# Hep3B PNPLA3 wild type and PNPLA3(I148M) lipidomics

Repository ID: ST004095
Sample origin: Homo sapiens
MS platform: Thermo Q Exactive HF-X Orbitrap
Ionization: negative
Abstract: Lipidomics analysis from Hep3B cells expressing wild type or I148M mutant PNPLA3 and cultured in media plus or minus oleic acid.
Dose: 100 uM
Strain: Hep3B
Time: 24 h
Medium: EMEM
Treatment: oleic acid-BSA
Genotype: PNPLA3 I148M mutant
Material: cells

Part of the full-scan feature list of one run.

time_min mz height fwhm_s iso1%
10.76 433.330 1.3e5 4 -
10.76 504.355 1.3e5 6 -
10.76 501.268 1.3e5 4 -
10.76 265.148 1.2e5 5 -
10.76 545.347 1.0e5 5 -
10.76 720.497 9.8e4 6 -
10.76 730.657 7.0e4 12 -
10.76 441.395 6.9e4 6 -
10.76 277.145 6.6e4 11 -
10.76 700.621 6.3e4 7 -
10.76 220.877 6.1e4 7 -
10.76 440.419 6.1e4 6 -
10.76 489.278 5.2e4 6 -
10.76 295.228 4.9e4 4 -
10.76 509.493 4.4e4 4 -
10.77 475.360 3.1e5 5 31
10.77 325.184 2.7e5 8 25
10.77 557.229 2.7e5 7 39
10.77 553.338 1.9e5 6 -
10.77 242.943 1.8e5 6 -
10.77 485.273 1.5e5 5 -
10.77 297.162 1.3e5 12 -
10.77 226.966 1.2e5 7 -
10.77 316.948 1.1e5 7 -
10.77 472.348 1.1e5 5 -
10.77 285.909 7.5e4 5 -
10.77 489.356 7.4e4 5 -
10.77 867.545 6.2e4 8 -
10.77 204.970 6.0e4 7 -
10.77 211.097 4.7e4 12 -
10.77 272.861 4.3e4 6 -
10.79 722.617 3.2e5 12 45
10.79 797.537 2.5e5 6 61
10.79 264.934 2.4e5 10 -
10.79 467.447 1.4e5 10 -
10.79 747.524 1.4e5 5 -
10.79 517.263 1.2e5 5 -
10.79 503.372 8.6e4 7 -
10.79 1453.094 8.3e4 10 99
10.79 230.956 7.1e4 7 -
10.79 822.531 6.7e4 4 -
10.79 256.955 6.2e4 12 -
10.80 781.632 2.5e5 15 -
10.80 455.411 2.1e5 9 -
10.80 709.481 1.8e5 13 -
10.80 453.431 1.8e5 36 -
10.80 232.986 1.7e5 9 -
10.80 483.442 1.6e5 9 -
10.80 850.629 1.4e5 16 49
10.80 864.556 1.0e5 3 -
10.80 722.586 1.0e5 9 -
10.80 715.613 9.6e4 13 -
10.80 315.254 9.1e4 8 -
10.80 480.355 8.7e4 7 -
10.80 283.191 6.0e4 10 -
10.80 215.092 6.0e4 10 -
10.80 299.259 4.5e4 5 -
10.82 734.535 2.2e5 4 -
10.82 830.599 2.1e5 4 40
10.82 606.511 1.1e5 9 -
10.82 313.238 9.5e4 13 -
10.82 756.410 8.0e4 4 -
10.82 269.131 7.4e4 11 -
10.82 495.478 6.9e4 13 -
10.83 850.623 1.7e5 10 43
10.83 674.498 1.5e5 6 -
10.83 1468.039 1.3e5 7 -
10.83 1466.078 1.2e5 7 -
10.83 1595.088 9.5e4 6 -
10.83 699.617 8.8e4 15 -
10.83 737.578 8.3e4 10 -
10.83 768.681 8.2e4 5 -
10.83 902.590 7.5e4 4 -
10.83 229.144 4.9e4 7 -
10.83 860.589 4.5e4 6 -
10.85 944.564 2.7e5 7 44
10.85 769.571 2.4e5 5 -
10.85 481.332 2.4e5 19 34
10.85 811.582 1.4e5 9 44
10.86 898.483 1.6e5 7 52
10.86 221.154 9.5e4 8 -
10.86 892.465 9.5e4 7 -
10.86 886.505 9.0e4 9 -
10.88 1465.074 1.0e5 10 -
10.88 1469.039 9.2e4 4 -
10.88 735.537 7.2e4 8 -
10.89 841.571 1.5e5 19 -
10.89 766.523 1.4e5 10 -
10.91 249.978 3.4e5 5 -
10.91 1494.052 2.8e5 9 82
10.91 1491.089 1.7e5 8 120
10.91 691.510 1.6e5 21 -
10.92 713.560 2.5e5 12 54
10.92 1552.037 1.8e5 5 98
10.92 775.544 1.2e5 7 -
10.92 1620.100 1.1e5 5 100
10.92 782.106 1.0e5 4 -
10.92 271.228 6.3e4 19 -
10.93 838.561 2.5e5 13 -
10.93 662.476 2.2e5 7 -
10.93 925.502 1.6e5 7 -
10.93 1083.689 1.4e5 6 -
10.93 1588.059 1.2e5 7 -
10.93 1596.094 7.5e4 8 -
10.95 918.482 3.1e5 8 74
10.95 214.494 2.6e5 12 -
10.95 788.947 2.5e5 9 49
10.95 735.497 2.4e5 12 -
10.95 736.500 1.9e5 10 -
10.95 1600.032 1.6e5 4 93
10.95 1517.106 1.3e5 6 78
10.96 788.125 3.3e5 5 127
10.96 902.511 2.0e5 7 -
10.96 1480.116 1.1e5 8 -
10.98 924.500 3.1e5 10 -
10.98 439.416 1.7e5 20 -
10.98 1082.684 1.6e5 9 -
10.98 839.565 1.4e5 10 -
10.98 783.102 1.2e5 4 -
10.99 795.013 2.6e5 4 -
10.99 782.114 2.5e5 3 -
10.99 1482.073 1.9e5 7 -
10.99 872.485 1.3e5 7 86
11.01 1571.087 2.4e5 6 -
11.01 912.521 2.2e5 18 -
11.01 1589.061 1.9e5 7 -
11.01 1546.085 1.9e5 6 96
11.01 776.961 1.6e5 10 -
11.02 686.485 2.0e5 19 -
11.04 840.575 1.5e5 6 -
11.04 1570.085 1.5e5 6 -
11.05 906.503 2.7e5 15 52
11.07 846.539 2.9e5 12 -
11.07 782.889 2.4e5 18 -
11.07 956.521 1.9e5 9 -
11.07 776.923 1.8e5 3 75
11.07 802.142 1.6e5 3 -
11.07 826.125 1.3e5 3 207
11.07 206.640 9.7e4 6 -
11.07 206.645 8.7e4 5 -
11.08 718.531 3.1e5 7 -
11.08 1608.121 2.1e5 7 115
11.08 759.539 1.7e5 6 -
11.08 928.607 1.6e5 7 -
11.08 302.827 1.2e5 8 -
11.10 783.909 1.3e5 11 -
11.10 768.548 1.1e5 6 -
11.11 776.438 2.1e5 10 -
11.11 828.613 1.3e5 9 -
11.11 1576.079 1.3e5 7 -
11.13 830.572 2.3e5 8 -
11.13 761.532 2.2e5 6 -
11.13 761.580 1.5e5 11 -
11.14 213.149 8.4e4 5 -
11.16 852.481 2.5e5 5 -
11.16 734.498 2.4e5 10 -
11.16 938.533 1.2e5 8 -
11.16 1653.113 1.0e5 6 -
11.17 793.560 3.3e5 13 -
11.17 860.546 2.5e5 9 -
11.17 1634.137 2.3e5 8 98
11.17 1537.115 1.8e5 16 -
11.17 1660.154 1.4e5 4 -
11.17 802.127 1.3e5 4 -
11.18 806.573 3.4e5 24 -
11.20 929.538 2.8e5 7 -
11.20 932.518 2.3e5 16 -
11.20 1593.093 2.1e5 6 102
11.20 735.500 1.6e5 6 -
11.23 1470.052 3.4e5 8 102
11.23 711.497 3.1e5 14 59
11.23 802.974 2.6e5 10 78
11.23 1620.115 2.5e5 5 -
11.23 795.975 2.3e5 25 -
11.26 1478.021 2.3e5 4 -
11.26 425.400 1.8e5 35 -
11.27 744.547 2.2e5 17 -
11.27 200.645 1.5e5 25 -
11.27 783.499 1.0e5 5 -
11.29 802.135 2.1e5 8 -
11.30 1572.100 3.5e5 12 102
11.30 200.640 1.6e5 26 -
11.33 747.607 2.1e5 6 -
11.34 877.921 3.4e5 4 -
11.34 747.616 2.9e5 26 -
11.34 759.392 2.8e5 7 -
11.34 701.585 2.7e5 12 -
11.34 299.919 2.4e5 7 -
11.34 771.740 2.4e5 6 -
11.34 481.332 2.1e5 38 -
11.34 827.523 2.0e5 5 -
11.34 900.499 1.9e5 10 -
11.34 809.230 1.9e5 15 -
11.34 222.878 1.6e5 11 -
11.36 1525.093 3.2e5 10 -
11.36 878.513 2.5e5 7 -
11.36 221.388 2.2e5 6 -
11.36 302.830 1.9e5 9 -
11.36 221.393 1.8e5 5 -
11.36 735.581 1.6e5 11 -
